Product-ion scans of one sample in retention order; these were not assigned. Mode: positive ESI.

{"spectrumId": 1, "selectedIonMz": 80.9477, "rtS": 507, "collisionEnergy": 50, "peak_list": [[62.952, 1], [80.948, 100]]}

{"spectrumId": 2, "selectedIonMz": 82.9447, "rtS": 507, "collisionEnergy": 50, "peak_list": [[41.940, 2], [42.034, 6], [43.958, 2], [79.020, 3], [82.945, 100]]}

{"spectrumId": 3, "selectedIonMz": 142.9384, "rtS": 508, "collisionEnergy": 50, "peak_list": [[70.065, 97], [72.080, 96], [85.046, 82], [86.097, 100], [98.097, 92]]}

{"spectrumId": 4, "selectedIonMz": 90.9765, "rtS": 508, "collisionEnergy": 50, "peak_list": [[44.049, 60], [45.053, 88], [46.987, 88], [70.933, 56], [90.977, 100]]}

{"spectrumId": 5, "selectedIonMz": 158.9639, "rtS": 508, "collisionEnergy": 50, "peak_list": [[46.029, 9], [86.097, 10], [90.976, 100], [113.115, 12]]}

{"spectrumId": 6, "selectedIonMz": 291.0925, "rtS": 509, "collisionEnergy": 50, "peak_list": [[70.065, 4], [98.060, 5], [98.096, 25], [110.071, 5], [132.054, 8], [154.084, 18], [164.921, 23], [176.066, 59], [178.059, 100]]}

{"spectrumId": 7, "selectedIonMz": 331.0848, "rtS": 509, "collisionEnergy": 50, "peak_list": [[62.982, 55], [219.071, 33], [233.087, 47], [263.098, 100]]}

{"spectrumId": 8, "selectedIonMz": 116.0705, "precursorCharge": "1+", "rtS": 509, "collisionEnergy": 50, "peak_list": [[70.065, 100], [116.071, 23]]}

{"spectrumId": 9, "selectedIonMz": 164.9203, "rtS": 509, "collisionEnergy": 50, "peak_list": [[95.049, 83], [119.049, 33], [123.044, 90], [164.920, 100]]}

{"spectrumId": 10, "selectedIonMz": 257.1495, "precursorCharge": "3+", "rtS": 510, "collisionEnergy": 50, "peak_list": [[84.081, 14], [98.060, 40], [98.096, 100], [112.112, 6], [126.055, 11], [127.374, 4], [161.663, 4], [228.418, 20], [444.057, 5]]}

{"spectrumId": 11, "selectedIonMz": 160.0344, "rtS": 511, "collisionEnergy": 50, "peak_list": [[47.055, 40], [73.957, 40], [114.128, 58], [134.970, 40], [160.034, 100]]}

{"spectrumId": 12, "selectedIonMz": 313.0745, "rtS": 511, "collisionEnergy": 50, "peak_list": [[55.943, 10], [62.982, 100], [117.004, 23], [165.100, 28], [176.066, 30], [186.051, 12], [199.057, 21], [232.080, 19], [295.064, 19], [295.276, 10], [313.076, 34]]}

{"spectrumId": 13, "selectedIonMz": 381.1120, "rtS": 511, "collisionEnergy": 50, "peak_list": [[62.982, 24], [79.990, 12], [123.090, 17], [261.157, 12], [268.163, 25], [313.077, 25], [313.125, 100]]}

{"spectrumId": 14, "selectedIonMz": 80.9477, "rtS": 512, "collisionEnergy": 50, "peak_list": [[47.034, 21], [53.984, 21], [54.034, 33], [80.948, 100]]}

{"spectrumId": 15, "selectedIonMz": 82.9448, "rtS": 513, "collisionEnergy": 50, "peak_list": [[42.034, 100], [42.941, 33], [56.909, 30], [82.945, 44]]}

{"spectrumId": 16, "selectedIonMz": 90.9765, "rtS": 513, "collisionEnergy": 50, "peak_list": [[45.053, 100], [45.392, 68], [56.510, 71]]}

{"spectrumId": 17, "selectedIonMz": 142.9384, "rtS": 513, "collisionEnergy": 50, "peak_list": [[44.049, 72], [55.911, 45], [70.065, 58], [72.081, 63], [86.097, 100], [97.024, 46], [98.096, 72], [110.075, 51], [129.995, 43]]}

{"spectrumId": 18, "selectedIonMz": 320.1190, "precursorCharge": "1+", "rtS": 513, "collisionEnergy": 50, "peak_list": [[62.982, 30], [120.003, 30], [122.022, 19], [233.088, 58], [290.108, 100], [320.120, 80]]}

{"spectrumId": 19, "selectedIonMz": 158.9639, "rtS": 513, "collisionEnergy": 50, "peak_list": [[43.333, 74], [49.352, 57], [61.753, 68], [86.096, 100], [131.232, 72], [156.762, 58]]}

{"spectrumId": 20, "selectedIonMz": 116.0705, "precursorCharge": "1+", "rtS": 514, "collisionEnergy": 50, "peak_list": [[70.065, 100], [116.071, 22]]}

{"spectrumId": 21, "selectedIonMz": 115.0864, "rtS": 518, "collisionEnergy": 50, "peak_list": [[70.065, 100], [115.086, 7]]}

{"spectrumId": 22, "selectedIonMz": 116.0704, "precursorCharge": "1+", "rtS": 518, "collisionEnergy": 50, "peak_list": [[70.065, 100], [116.071, 21]]}

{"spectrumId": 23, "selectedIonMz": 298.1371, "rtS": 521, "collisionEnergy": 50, "peak_list": [[110.072, 45], [199.069, 51], [212.824, 39], [271.927, 42], [298.138, 100]]}

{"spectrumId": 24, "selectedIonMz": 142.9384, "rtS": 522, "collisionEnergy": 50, "peak_list": [[70.065, 80], [72.081, 86], [86.096, 100], [98.096, 59]]}

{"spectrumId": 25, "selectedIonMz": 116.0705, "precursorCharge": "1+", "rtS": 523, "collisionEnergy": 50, "peak_list": [[70.065, 100], [116.070, 22]]}

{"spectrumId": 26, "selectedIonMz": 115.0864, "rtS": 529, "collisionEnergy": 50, "peak_list": [[70.065, 100], [115.087, 8]]}

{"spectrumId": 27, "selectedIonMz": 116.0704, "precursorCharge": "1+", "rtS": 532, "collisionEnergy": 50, "peak_list": [[70.065, 100], [116.071, 23]]}

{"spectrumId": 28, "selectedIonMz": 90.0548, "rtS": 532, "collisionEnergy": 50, "peak_list": [[44.049, 100], [90.055, 6]]}

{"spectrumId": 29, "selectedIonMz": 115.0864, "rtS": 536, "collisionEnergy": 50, "peak_list": [[70.065, 100], [115.087, 7]]}

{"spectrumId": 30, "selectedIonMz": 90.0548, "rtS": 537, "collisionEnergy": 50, "peak_list": [[44.049, 100], [90.055, 5]]}

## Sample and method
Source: Escherichia coli
Acquired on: Thermo Orbitrap Exploris 240
This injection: strain: clinical isolate; time: 0 h; material: culture supernatant; dose: 4x MIC
Study: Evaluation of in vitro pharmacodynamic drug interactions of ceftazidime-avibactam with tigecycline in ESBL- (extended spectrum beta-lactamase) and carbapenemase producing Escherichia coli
